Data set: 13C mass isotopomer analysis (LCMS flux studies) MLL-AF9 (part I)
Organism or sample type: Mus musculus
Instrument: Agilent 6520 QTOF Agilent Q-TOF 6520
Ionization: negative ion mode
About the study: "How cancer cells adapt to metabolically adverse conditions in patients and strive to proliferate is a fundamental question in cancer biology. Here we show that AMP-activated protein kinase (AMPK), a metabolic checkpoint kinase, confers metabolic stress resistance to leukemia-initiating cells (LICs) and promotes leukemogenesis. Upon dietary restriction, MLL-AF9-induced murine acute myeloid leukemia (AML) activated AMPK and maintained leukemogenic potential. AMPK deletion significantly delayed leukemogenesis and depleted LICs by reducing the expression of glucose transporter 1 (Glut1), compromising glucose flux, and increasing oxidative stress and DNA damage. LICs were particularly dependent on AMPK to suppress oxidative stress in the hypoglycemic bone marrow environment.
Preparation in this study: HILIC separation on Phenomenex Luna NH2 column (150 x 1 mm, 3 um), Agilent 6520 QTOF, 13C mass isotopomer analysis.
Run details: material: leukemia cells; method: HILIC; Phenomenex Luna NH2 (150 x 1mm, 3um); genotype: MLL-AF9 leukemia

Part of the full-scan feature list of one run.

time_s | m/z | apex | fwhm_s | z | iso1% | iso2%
460 | 839.546 | 4.2e3 | 94 | - | - | -
460 | 822.570 | 1.9e3 | 6 | - | - | -
461 | 873.448 | 1.6e3 | 25 | - | - | -
462 | 583.514 | 4.7e3 | 79 | - | - | -
462 | 846.638 | 2.7e3 | 38 | - | - | -
463 | 329.090 | 1.6e3 | 23 | - | - | -
464 | 187.107 | 2.4e3 | 37 | - | - | -
464 | 294.071 | 1.3e3 | 18 | - | - | -
465 | 465.146 | 2.9e3 | 8 | - | - | -
465 | 852.609 | 1.3e3 | 12 | - | - | -
465 | 598.524 | 1.3e3 | 57 | - | - | -
465 | 330.080 | 1.3e3 | 19 | - | - | -
466 | 517.147 | 1.5e3 | 35 | - | - | -
466 | 813.530 | 1.4e3 | 79 | - | - | -
467 | 850.643 | 1.5e3 | 33 | - | - | -
468 | 726.521 | 2.7e3 | 91 | 1 | 50 | -
469 | 728.539 | 1.7e3 | 45 | - | - | -
469 | 620.444 | 1.3e3 | 34 | - | - | -
470 | 132.011 | 1.9e3 | 17 | - | - | -
471 | 756.518 | 2.0e3 | 65 | - | - | -
471 | 445.128 | 1.7e3 | 10 | - | - | -
472 | 249.030 | 4.9e3 | 6 | - | - | -
472 | 702.535 | 2.3e3 | 82 | - | - | -
472 | 807.532 | 2.1e3 | 15 | - | - | -
472 | 657.558 | 2.0e3 | 11 | - | - | -
473 | 587.527 | 1.7e3 | 79 | - | - | -
473 | 581.072 | 1.6e3 | 36 | - | - | -
473 | 227.102 | 1.6e3 | 37 | - | - | -
473 | 703.527 | 1.2e3 | 47 | - | - | -
474 | 465.155 | 2.7e3 | 6 | - | - | -
475 | 830.574 | 2.3e3 | 78 | - | - | -
475 | 217.031 | 1.2e3 | 10 | - | - | -
476 | 767.538 | 1.9e3 | 29 | - | - | -
476 | 719.467 | 1.5e3 | 43 | - | - | -
476 | 679.457 | 1.5e3 | 14 | - | - | -
477 | 803.573 | 4.1e3 | 146 | - | - | -
477 | 806.543 | 3.4e3 | 8 | - | - | -
478 | 849.646 | 3.1e3 | 66 | - | - | -
479 | 198.954 | 2.4e3 | 25 | - | - | -
480 | 302.039 | 1.3e3 | 7 | - | - | -
481 | 866.562 | 1.7e3 | 23 | - | - | -
482 | 834.537 | 1.2e3 | 51 | - | - | -
483 | 755.537 | 3.6e3 | 58 | - | - | -
483 | 812.527 | 1.7e3 | 53 | - | - | -
483 | 251.103 | 1.5e3 | 18 | - | - | -
483 | 620.441 | 1.5e3 | 29 | - | - | -
483 | 700.501 | 1.2e3 | 56 | - | - | -
484 | 320.124 | 5.1e3 | 29 | - | - | -
484 | 232.924 | 4.8e3 | 32 | - | - | -
484 | 831.578 | 1.4e3 | 67 | - | - | -
484 | 703.532 | 1.3e3 | 36 | - | - | -
485 | 889.578 | 4.3e3 | 92 | 1 | 39 | -
485 | 718.460 | 2.3e3 | 38 | - | - | -
485 | 286.911 | 2.1e3 | 16 | - | - | -
485 | 217.037 | 1.4e3 | 8 | - | - | -
485 | 259.920 | 1.4e3 | 14 | - | - | -
485 | 816.564 | 1.3e3 | 11 | - | - | -
485 | 745.551 | 1.3e3 | 14 | - | - | -
485 | 723.496 | 1.2e3 | 19 | 1 | 66 | -
486 | 210.932 | 2.1e3 | 28 | - | - | -
487 | 828.581 | 4.0e3 | 114 | - | - | -
487 | 330.920 | 2.6e3 | 25 | - | - | -
487 | 699.496 | 2.2e3 | 64 | - | - | -
487 | 288.067 | 1.3e3 | 23 | - | - | -
487 | 321.121 | 1.2e3 | 13 | - | - | -
488 | 208.934 | 4.4e3 | 34 | - | - | -
488 | 675.484 | 3.8e3 | 70 | - | - | -
488 | 801.564 | 2.0e3 | 45 | - | - | -
488 | 790.541 | 1.4e3 | 9 | - | - | -
488 | 723.504 | 1.3e3 | 40 | 1 | 58 | -
489 | 633.496 | 3.7e3 | 68 | - | - | -
489 | 662.543 | 2.4e3 | 57 | - | - | -
489 | 657.549 | 2.2e3 | 21 | - | - | -
490 | 822.567 | 4.0e3 | 58 | 1 | 48 | -
490 | 749.532 | 2.5e3 | 100 | - | - | -
490 | 261.056 | 2.2e3 | 66 | - | - | -
490 | 762.548 | 2.2e3 | 11 | 1 | 50 | -
490 | 336.899 | 1.5e3 | 24 | - | - | -
490 | 719.461 | 1.4e3 | 14 | - | - | -
490 | 466.123 | 1.3e3 | 10 | - | - | -
490 | 332.915 | 1.2e3 | 17 | - | - | -
491 | 871.573 | 4.5e3 | 62 | - | - | -
491 | 312.907 | 3.0e3 | 31 | 1 | 33 | 57
491 | 286.916 | 2.3e3 | 6 | - | - | -
491 | 807.561 | 2.1e3 | 111 | - | - | -
491 | 257.923 | 1.9e3 | 24 | - | - | -
491 | 663.535 | 1.4e3 | 55 | - | - | -
491 | 260.919 | 1.3e3 | 25 | - | - | -
491 | 289.063 | 1.3e3 | 14 | - | - | -
492 | 847.642 | 5.3e3 | 197 | 1 | 83 | -
492 | 631.507 | 5.0e3 | 46 | 1 | 47 | -
492 | 329.092 | 2.2e3 | 57 | - | - | -
492 | 215.032 | 1.8e3 | 37 | - | - | -
492 | 756.537 | 1.7e3 | 21 | - | - | -
492 | 751.542 | 1.3e3 | 47 | - | - | -
493 | 645.451 | 3.8e3 | 74 | 1 | 42 | -
493 | 619.435 | 3.5e3 | 71 | - | - | -
493 | 345.090 | 3.5e3 | 66 | - | - | -
493 | 503.096 | 3.2e3 | 98 | 1 | 47 | 20
493 | 820.631 | 2.0e3 | 27 | - | - | -
